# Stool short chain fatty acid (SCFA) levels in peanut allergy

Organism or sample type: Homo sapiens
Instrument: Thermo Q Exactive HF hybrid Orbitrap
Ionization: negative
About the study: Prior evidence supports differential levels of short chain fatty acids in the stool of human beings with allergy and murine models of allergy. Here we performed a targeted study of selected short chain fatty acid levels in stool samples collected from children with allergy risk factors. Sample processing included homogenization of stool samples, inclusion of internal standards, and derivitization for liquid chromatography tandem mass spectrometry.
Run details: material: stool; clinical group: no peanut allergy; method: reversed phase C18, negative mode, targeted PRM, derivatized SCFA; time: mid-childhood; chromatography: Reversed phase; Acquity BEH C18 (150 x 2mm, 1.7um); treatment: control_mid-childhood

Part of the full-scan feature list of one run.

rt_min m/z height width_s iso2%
8.17 351.9690 3.7e4 4 -
8.17 221.0040 3.7e4 112 -
8.17 439.8885 2.8e4 10 -
8.17 226.1043 6.6e5 4 8
8.17 315.1390 5.2e4 4 -
8.17 275.0161 5.1e4 95 -
8.17 259.0685 3.5e4 4 -
8.17 178.8146 3.3e4 6 -
8.18 224.1009 1.9e5 4 -
8.19 258.0650 3.2e5 4 -
8.19 403.1007 1.3e5 3 -
8.19 285.0840 6.9e4 4 -
8.19 212.9951 2.9e4 90 -
8.19 222.0883 3.5e6 4 -
8.19 260.0621 8.2e4 4 -
8.19 223.0854 3.7e4 3 -
8.19 226.9110 3.7e4 28 -
8.20 268.0938 4.2e4 3 -
8.20 318.9788 3.4e4 3 -
8.21 207.8363 1.2e5 2 -
8.21 167.8358 7.6e4 2 -
8.21 458.1433 6.5e4 3 -
8.21 232.7633 4.3e4 16 -
8.21 180.9228 3.5e4 41 -
8.22 330.1096 4.9e4 3 -
8.22 198.9358 2.9e4 65 -
8.23 217.8652 5.9e4 62 -
8.23 205.8392 1.5e5 61 -
8.25 263.8894 3.2e4 59 -
8.29 325.0943 4.8e5 3 1
8.30 215.8681 8.9e4 62 -
8.30 209.8333 4.8e4 60 -
8.35 265.8509 3.9e4 61 -
8.36 169.8330 1.8e5 58 -
8.36 207.8363 1.5e5 59 -
8.37 316.1976 1.0e5 3 -
8.37 163.8965 5.8e4 61 -
8.41 257.8191 4.5e4 60 -
8.42 261.8924 4.6e4 59 -
8.42 417.1167 1.1e5 3 -
8.46 300.0990 4.4e5 3 -
8.46 346.1045 3.7e5 3 -
8.46 336.0759 1.2e5 3 31
8.46 363.0949 8.8e4 3 -
8.51 171.8310 6.9e4 45 -
8.54 167.8358 1.9e5 59 -
8.61 222.0517 1.0e5 3 -
8.63 456.1276 4.4e4 3 -
8.63 379.2339 3.3e4 14 -
8.64 387.1061 6.3e5 3 -
8.64 310.1602 1.1e5 3 -
8.64 423.0829 6.1e4 3 30
8.69 347.2439 4.2e4 3 -
8.71 230.9859 4.2e4 24 -
8.73 255.8220 4.9e4 61 -
8.80 265.8754 1.6e5 3 20
8.80 165.9782 1.0e5 3 11
8.80 263.8776 2.2e5 3 -
8.80 363.7740 4.0e4 3 -
8.81 361.7763 2.8e4 4 -
8.90 293.0066 1.6e5 34 -
8.90 228.9903 1.6e5 28 -
8.90 231.0059 9.3e4 24 -
8.90 274.9961 4.9e4 40 -
8.90 262.9922 3.9e4 19 -
8.90 206.9882 3.7e4 109 -
8.91 294.9820 5.9e4 51 -
8.92 401.1216 5.7e4 3 -
8.95 215.1285 1.8e5 5 -
8.97 266.1146 3.3e5 3 -
8.98 171.8310 5.8e4 14 -
9.02 197.8073 2.8e4 61 -
9.06 442.1481 4.0e4 3 -
9.10 245.1604 3.8e5 3 -
9.11 244.1541 4.8e4 3 -
9.11 171.9799 1.3e5 3 30
9.13 247.0008 1.9e5 34 -
9.17 183.0040 1.4e5 3 -
9.17 236.1038 4.9e5 3 -
9.18 272.0809 3.2e4 3 -
9.18 171.8311 3.9e4 1 -
9.19 232.7638 4.0e4 9 -
9.19 230.7660 3.4e4 10 -
9.19 234.7612 2.9e4 10 -
9.21 307.0506 3.4e4 3 -
9.21 343.0541 2.9e4 6 -
9.22 344.0489 2.5e5 5 -
9.22 304.9866 3.7e4 23 -
9.22 313.1480 2.3e5 4 -
9.22 345.0570 5.1e4 4 -
9.23 342.0511 3.4e5 5 -
9.23 390.0832 1.4e5 4 -
9.23 347.0856 9.0e4 4 -
9.23 282.1344 7.0e4 3 -
9.23 335.1923 5.0e4 4 -
9.23 205.0089 4.5e4 105 -
9.23 380.0543 3.7e4 4 -
9.23 245.1602 8.1e7 4 1
9.23 281.1372 7.3e6 4 32
9.23 308.1562 1.3e6 5 -
